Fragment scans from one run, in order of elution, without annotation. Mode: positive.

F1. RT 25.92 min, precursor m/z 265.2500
95.128; I=9
122.123; I=7
123.149; I=10
137.169; I=4
138.065; I=5
148.119; I=4
149.192; I=6
150.148; I=14
151.176; I=4
162.151; I=11
163.165; I=5
165.212; I=7
166.187; I=6
168.214; I=4
177.169; I=5
205.149; I=4
209.148; I=5
223.205; I=5
245.267; I=12
246.248; I=25
247.237; I=100
248.003; I=3

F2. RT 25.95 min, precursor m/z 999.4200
455.129; I=98
511.145; I=74
887.286; I=25
941.861; I=3
943.278; I=100

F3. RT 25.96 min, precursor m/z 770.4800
184.029; I=9
337.259; I=8
338.239; I=48
433.279; I=10
435.362; I=9
489.388; I=10
490.433; I=16
491.323; I=33
552.568; I=12
628.549; I=15
629.669; I=100
630.853; I=31
656.805; I=18
678.518; I=10
682.438; I=8
713.504; I=9
714.446; I=18
738.755; I=9
743.039; I=9
745.838; I=8
752.583; I=27
753.569; I=24

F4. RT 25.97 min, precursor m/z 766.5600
319.112; I=2
375.176; I=100
431.238; I=96
487.302; I=31
625.523; I=5

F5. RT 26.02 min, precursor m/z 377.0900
91.055; I=2
147.022; I=2
151.017; I=1
159.022; I=1
159.082; I=1
163.017; I=1
165.033; I=1
181.028; I=1
215.145; I=1
223.054; I=10
226.989; I=1
241.065; I=2
245.000; I=4
279.117; I=2
297.128; I=1
320.116; I=2
321.032; I=31
377.095; I=100

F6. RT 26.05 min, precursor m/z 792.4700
264.276; I=5
283.307; I=4
302.192; I=86
303.188; I=95
304.288; I=49
455.324; I=6
456.202; I=16
457.150; I=4
493.534; I=6
495.473; I=6
507.575; I=5
511.190; I=17
512.224; I=39
513.265; I=34
521.473; I=60
535.557; I=7
547.568; I=11
549.516; I=15
651.548; I=100
652.564; I=10
774.368; I=10
775.650; I=6

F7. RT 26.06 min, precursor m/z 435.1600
160.087; I=2
215.133; I=4
216.150; I=11
223.053; I=6
224.033; I=8
244.981; I=14
246.020; I=6
279.126; I=11
280.129; I=32
281.134; I=4
321.087; I=20
322.078; I=31
323.047; I=5
336.220; I=2
377.155; I=26
378.129; I=100
379.118; I=18

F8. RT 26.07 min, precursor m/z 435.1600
160.058; I=2
215.080; I=4
216.181; I=11
223.023; I=6
224.092; I=9
244.988; I=13
245.944; I=6
279.082; I=10
280.086; I=33
281.084; I=4
321.024; I=19
322.023; I=28
323.002; I=5
377.104; I=28
378.084; I=100
379.058; I=18

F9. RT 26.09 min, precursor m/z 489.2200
117.011; I=1
125.145; I=1
144.889; I=1
147.021; I=1
156.872; I=1
245.218; I=1
307.198; I=1
321.031; I=10
377.095; I=34
433.158; I=24
489.221; I=100

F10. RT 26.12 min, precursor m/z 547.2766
277.239; I=13
330.152; I=9
331.103; I=62
336.291; I=10
341.033; I=20
390.861; I=10
407.127; I=17
415.303; I=10
421.286; I=13
433.395; I=10
445.399; I=9
475.570; I=14
485.347; I=15
487.204; I=12
490.271; I=18
491.264; I=89
503.283; I=17
512.398; I=15
528.692; I=19
529.601; I=100
530.568; I=26
537.880; I=25

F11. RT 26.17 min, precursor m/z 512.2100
455.140; I=47
456.144; I=100
512.207; I=94

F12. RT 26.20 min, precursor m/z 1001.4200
455.190; I=37
456.162; I=42
457.166; I=24
511.265; I=72
512.241; I=100
513.273; I=80
722.353; I=3
888.296; I=6
889.371; I=12
944.422; I=17
945.404; I=63

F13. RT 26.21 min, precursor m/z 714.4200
245.247; I=10
247.284; I=6
263.155; I=17
264.232; I=25
265.164; I=5
280.336; I=70
281.247; I=79
282.246; I=46
283.237; I=6
370.312; I=6
377.199; I=13
378.137; I=34
379.145; I=14
433.221; I=34
434.143; I=100
435.190; I=99
621.485; I=6
655.588; I=6
658.378; I=7
686.330; I=7
696.506; I=12
697.489; I=24

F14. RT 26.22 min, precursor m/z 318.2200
109.054; I=3
135.092; I=3
145.110; I=4
179.122; I=3
180.192; I=4
187.221; I=3
199.139; I=3
205.181; I=9
217.117; I=5
219.230; I=4
220.043; I=6
243.269; I=6
260.183; I=4
262.217; I=9
263.206; I=13
276.320; I=9
283.196; I=37
288.171; I=4
301.376; I=100
303.769; I=8
315.162; I=10
318.221; I=40

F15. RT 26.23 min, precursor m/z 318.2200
71.098; I=4
93.103; I=4
128.116; I=6
152.102; I=3
159.147; I=2
173.208; I=4
177.115; I=10
189.172; I=4
203.229; I=8
208.265; I=5
209.035; I=7
228.778; I=2
230.135; I=6
239.213; I=7
248.001; I=13
258.161; I=3
262.228; I=4
263.169; I=13
283.299; I=27
300.259; I=30
301.346; I=100
313.315; I=2

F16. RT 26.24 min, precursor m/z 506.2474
365.431; I=5
433.165; I=6
487.465; I=3
488.532; I=14
489.268; I=100

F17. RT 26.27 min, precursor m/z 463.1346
197.092; I=4
249.209; I=4
265.232; I=9
281.354; I=4
319.197; I=5
368.703; I=6
385.385; I=4
389.358; I=4
391.339; I=9
403.484; I=6
407.221; I=8
417.183; I=4
419.357; I=8
420.474; I=10
427.388; I=15
428.250; I=5
431.303; I=15
434.243; I=4
435.407; I=6
445.379; I=100
446.375; I=41
455.430; I=8

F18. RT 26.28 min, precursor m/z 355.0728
255.205; I=3
265.288; I=3
267.013; I=100
267.832; I=2
268.965; I=3
281.305; I=4
282.339; I=10
283.302; I=6
285.095; I=11
319.342; I=3
337.340; I=15
338.327; I=4
339.193; I=3

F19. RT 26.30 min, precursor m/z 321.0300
147.024; I=100
159.162; I=3
161.114; I=4
165.047; I=9
175.000; I=15
223.056; I=38
227.062; I=2
239.138; I=6
241.061; I=44
254.992; I=14
303.262; I=9
321.033; I=9

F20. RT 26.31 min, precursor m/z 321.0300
83.099; I=5
141.069; I=2
143.146; I=2
146.980; I=100
159.074; I=3
161.136; I=4
165.037; I=6
174.984; I=12
222.975; I=29
226.939; I=2
239.098; I=6
241.034; I=44
254.975; I=14
303.108; I=8

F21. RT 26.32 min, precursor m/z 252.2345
107.042; I=10
108.925; I=6
114.100; I=9
125.103; I=10
133.114; I=7
148.176; I=14
155.120; I=5
169.142; I=7
189.154; I=16
206.075; I=5
209.031; I=9
210.190; I=8
211.066; I=28
217.209; I=65
234.190; I=69
235.246; I=100
243.143; I=38
244.231; I=27

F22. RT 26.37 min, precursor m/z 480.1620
201.083; I=51
224.050; I=8
251.121; I=10
286.225; I=70
336.274; I=7
339.291; I=8
390.423; I=18
393.138; I=18
407.325; I=10
419.400; I=10
424.400; I=35
425.438; I=9
435.382; I=30
436.321; I=8
448.434; I=13
451.241; I=8
452.466; I=11
461.521; I=19
462.419; I=100
463.361; I=45
469.069; I=8
471.293; I=22

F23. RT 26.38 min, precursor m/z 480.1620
159.107; I=8
200.199; I=7
201.044; I=65
224.169; I=8
286.274; I=82
308.334; I=10
333.303; I=8
334.212; I=9
339.141; I=22
363.138; I=7
373.318; I=9
379.169; I=9
393.412; I=31
410.392; I=9
420.363; I=22
435.366; I=29
442.224; I=13
451.345; I=39
461.752; I=17
462.483; I=100
463.239; I=35
469.394; I=8

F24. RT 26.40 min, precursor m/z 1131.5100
455.137; I=12
511.236; I=92
643.345; I=100
644.311; I=2

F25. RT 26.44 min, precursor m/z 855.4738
107.050; I=19
163.113; I=39
219.176; I=16
273.091; I=100
402.110; I=15
452.089; I=5
508.152; I=90
614.195; I=37

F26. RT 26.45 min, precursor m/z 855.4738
614.196; I=15
670.190; I=70
670.967; I=3
726.229; I=100
727.057; I=3

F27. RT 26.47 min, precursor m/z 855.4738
614.202; I=15
670.197; I=69
670.942; I=3
726.211; I=100
726.954; I=4

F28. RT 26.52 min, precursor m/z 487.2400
217.069; I=5
235.090; I=55
281.017; I=100
281.814; I=2
375.166; I=8
431.228; I=62

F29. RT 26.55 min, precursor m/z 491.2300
377.156; I=7
378.123; I=29
379.087; I=48
379.786; I=2
433.313; I=4
434.257; I=35
435.197; I=100
473.238; I=7

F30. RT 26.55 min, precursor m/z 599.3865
101.061; I=7
107.050; I=12
117.056; I=18
118.059; I=5
120.983; I=12
134.965; I=4
163.113; I=70
178.919; I=3
205.205; I=3
219.176; I=100
308.125; I=5
338.705; I=3
411.797; I=3
467.269; I=3

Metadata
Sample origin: Mus musculus
MS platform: LTQ Orbitrap Velos
Preparation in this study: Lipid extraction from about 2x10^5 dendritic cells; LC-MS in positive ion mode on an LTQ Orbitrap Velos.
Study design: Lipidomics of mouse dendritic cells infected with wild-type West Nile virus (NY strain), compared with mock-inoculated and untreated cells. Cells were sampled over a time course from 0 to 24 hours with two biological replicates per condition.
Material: dendritic cells
Time: 0 h
Treatment: untreated
Method: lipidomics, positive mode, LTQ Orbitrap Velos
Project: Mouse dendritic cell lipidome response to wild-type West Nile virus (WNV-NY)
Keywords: omics, proteomics, West Nile virus
Repository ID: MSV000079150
